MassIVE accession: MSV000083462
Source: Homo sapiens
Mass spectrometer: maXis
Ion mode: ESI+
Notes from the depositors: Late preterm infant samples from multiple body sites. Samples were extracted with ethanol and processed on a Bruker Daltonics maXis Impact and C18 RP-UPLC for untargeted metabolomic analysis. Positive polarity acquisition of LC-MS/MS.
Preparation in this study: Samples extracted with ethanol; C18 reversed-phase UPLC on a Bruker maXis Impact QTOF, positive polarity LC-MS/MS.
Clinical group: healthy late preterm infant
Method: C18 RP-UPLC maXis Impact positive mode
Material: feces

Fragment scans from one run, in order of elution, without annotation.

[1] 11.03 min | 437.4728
strong (>30%): 396.421
medium (5-30%): 97.101 397.421 435.268

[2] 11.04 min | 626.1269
strong (>30%): 623.032
medium (5-30%): 87.045 117.092 478.991 541.004 622.032 624.031
weak (<5%): 99.082 115.077 157.123 175.133 233.172 280.262 559.025

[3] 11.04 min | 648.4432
strong (>30%): 337.105 648.445
medium (5-30%): 117.091 174.072 203.094 204.091 232.114 233.113 249.061 261.134 307.105 389.252 447.292 621.419

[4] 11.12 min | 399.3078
strong (>30%): 399.309
medium (5-30%): 396.421 397.426
weak (<5%): 102.095 397.291

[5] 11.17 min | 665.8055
strong (>30%): 117.092 174.073 175.134 186.123 313.196 380.245 389.252 409.264 447.297 467.310 505.336 563.377 621.422 663.473

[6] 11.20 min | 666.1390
strong (>30%): 117.090 175.134 351.220 380.248 389.253 409.268 409.772 438.290 447.293 496.329 505.332 563.377 621.420 663.465

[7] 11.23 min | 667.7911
strong (>30%): 667.792
medium (5-30%): 117.091 174.074 203.093 380.245 389.251 409.271 438.286 447.293 467.309 496.333 505.338 563.379 621.423

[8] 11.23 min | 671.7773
strong (>30%): 174.072 668.126 668.459 668.793
medium (5-30%): 203.094 232.114 247.047 249.063 261.133 365.149 481.231 563.378 621.419 667.794

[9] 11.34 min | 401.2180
strong (>30%): 264.100 352.679 353.676 399.307
medium (5-30%): 147.117 191.140 248.068 250.063 266.093 271.109 325.146 344.665 353.180 354.182

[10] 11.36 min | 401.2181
strong (>30%): 248.071 352.678 353.183 353.678 399.308
medium (5-30%): 115.964 147.119 148.121 191.143 230.061 250.061 264.101 325.146 354.175

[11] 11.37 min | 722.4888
strong (>30%): 495.264 496.268 551.330 607.391 608.394 663.450 664.457 685.436
medium (5-30%): 439.206 440.201 552.332 553.337 609.400 686.440

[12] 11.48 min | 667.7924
strong (>30%): 667.792
medium (5-30%): 87.044 117.090 155.081 174.073 175.136 380.245 380.750 409.266 447.299 467.314 505.338 563.375 621.418

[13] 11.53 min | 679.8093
strong (>30%): 337.105 365.136 366.139
medium (5-30%): 117.091 175.133 338.109 389.251 409.267 438.289 447.294 467.310 496.329 505.333 563.379

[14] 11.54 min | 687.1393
strong (>30%): 687.138
medium (5-30%): 117.090 380.245 389.250 409.267 438.288 447.294 467.309 496.331 505.334 525.351 563.376 621.416 679.462

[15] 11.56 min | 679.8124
strong (>30%): 117.091 337.104 365.136
medium (5-30%): 175.132 366.139 389.250 409.270 438.289 447.292 467.309 505.334 525.351 563.372 621.420

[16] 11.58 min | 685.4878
strong (>30%): 117.092 175.133 380.247 389.252 409.267 438.290 447.294 467.310 496.330 505.335 525.349 563.374 621.421 679.459

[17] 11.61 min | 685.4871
strong (>30%): 117.090 380.247 389.251 409.268 438.287 438.790 447.292 467.310 496.327 505.336 525.352 563.379 621.419 679.462

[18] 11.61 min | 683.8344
strong (>30%): 117.091 175.133 380.246 389.250 409.267 438.285 447.292 467.311 496.333 505.334 525.350 563.377 621.418 679.461

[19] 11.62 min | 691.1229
strong (>30%): 687.473 687.808 688.142
medium (5-30%): 174.073 203.093 232.112 249.063 307.103 447.298 563.376 621.416 679.461 687.141 688.475

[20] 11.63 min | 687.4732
strong (>30%): 687.473
medium (5-30%): 117.091 380.245 389.250 409.268 438.288 447.294 467.311 496.332 505.335 525.351 563.378 621.417 679.461

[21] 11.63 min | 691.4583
strong (>30%): 687.808 688.140
medium (5-30%): 203.093 232.114 249.062 305.089 307.101 423.189 481.233 563.379 621.416 679.460 687.471 688.477

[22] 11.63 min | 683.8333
strong (>30%): 117.091 380.246 389.250 409.270 409.769 438.287 447.293 467.308 496.327 505.336 525.352 563.378 621.417 679.460

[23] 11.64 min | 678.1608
strong (>30%): 337.104 365.136
medium (5-30%): 117.091 233.174 366.140 380.244 389.250 409.267 438.291 447.292 467.308 496.328 505.333 525.348

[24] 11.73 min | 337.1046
strong (>30%): 337.104
medium (5-30%): 335.182
weak (<5%): 133.972

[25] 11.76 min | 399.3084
strong (>30%): 399.308
medium (5-30%): 133.973 147.118 161.131 397.384
weak (<5%): 69.071 95.085 117.959 121.101 133.101 135.120 187.151 262.062 379.310

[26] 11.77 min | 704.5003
strong (>30%): 365.136
medium (5-30%): 99.080 117.092 175.134 366.139 389.253 409.263 438.286 447.296 467.310 496.332 505.334 621.420 679.457

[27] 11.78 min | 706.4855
strong (>30%): 365.135 706.488
medium (5-30%): 117.091 366.139 380.250 389.250 409.268 438.289 467.815 496.333 505.342 563.379 621.421 679.464

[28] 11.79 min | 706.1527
strong (>30%): 365.137 706.154
medium (5-30%): 117.092 175.132 366.142 380.248 389.251 409.267 438.291 447.294 505.334 563.376 621.423 679.468

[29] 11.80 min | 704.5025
strong (>30%): 365.137
medium (5-30%): 175.134 366.139 389.252 409.269 438.293 438.792 447.294 467.310 496.335 505.336 563.378 621.423 679.460

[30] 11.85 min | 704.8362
strong (>30%): 365.136 447.292
medium (5-30%): 117.090 175.133 389.251 409.269 438.286 467.309 496.328 505.335 525.352 563.375 621.420 679.464

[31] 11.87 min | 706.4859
strong (>30%): 706.486
medium (5-30%): 365.136 380.247 389.251 409.268 438.289 447.293 467.310 496.331 525.352 563.375 621.420 679.461
weak (<5%): 505.334

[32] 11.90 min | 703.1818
strong (>30%): 117.091 365.135 380.249 389.253 409.269 438.287 438.792 447.294 467.311 496.330 505.332 563.379 621.418 679.461

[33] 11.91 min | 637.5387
strong (>30%): 637.539
weak (<5%): 284.268 635.519

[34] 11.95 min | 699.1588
strong (>30%): 117.091 175.133 380.247 389.252 409.266 438.287 447.291 467.309 496.332 505.333 525.351 563.377 621.418 679.459

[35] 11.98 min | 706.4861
strong (>30%): 706.486
medium (5-30%): 365.136 409.268 438.287 447.294 467.311 679.460
weak (<5%): 117.091 380.247 389.250 496.332 505.333 563.375 621.419

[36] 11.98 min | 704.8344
strong (>30%): 117.091 365.137 380.246 389.250 409.268 438.290 447.293 467.309 496.331 505.333 525.351 563.376 621.420 679.461

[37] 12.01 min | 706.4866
strong (>30%): 706.486
medium (5-30%): 365.136 409.269 438.290 447.293 679.461
weak (<5%): 117.091 380.248 389.250 467.310 496.331 505.336 563.377 621.420

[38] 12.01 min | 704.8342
strong (>30%): 117.091 365.136 380.246 389.251 409.267 438.288 438.791 447.293 467.312 496.332 505.338 563.377 621.419 679.461

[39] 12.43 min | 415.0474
strong (>30%): 105.034 149.060
medium (5-30%): 106.037 150.062 150.985 168.995 176.998 195.013 212.984 230.995 239.001 265.018 283.025 284.030

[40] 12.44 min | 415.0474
strong (>30%): 105.034 149.060
medium (5-30%): 150.063 150.985 195.010 212.986 239.000 265.017 283.027
weak (<5%): 168.994 176.999 220.986 230.996 257.013

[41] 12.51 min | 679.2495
strong (>30%): 337.105 365.137
medium (5-30%): 338.107 366.140

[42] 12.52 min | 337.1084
strong (>30%): 337.109
medium (5-30%): 105.036 150.066 150.987 197.013 209.031 215.024
weak (<5%): 149.060 179.003 212.986 253.020 267.055 271.100
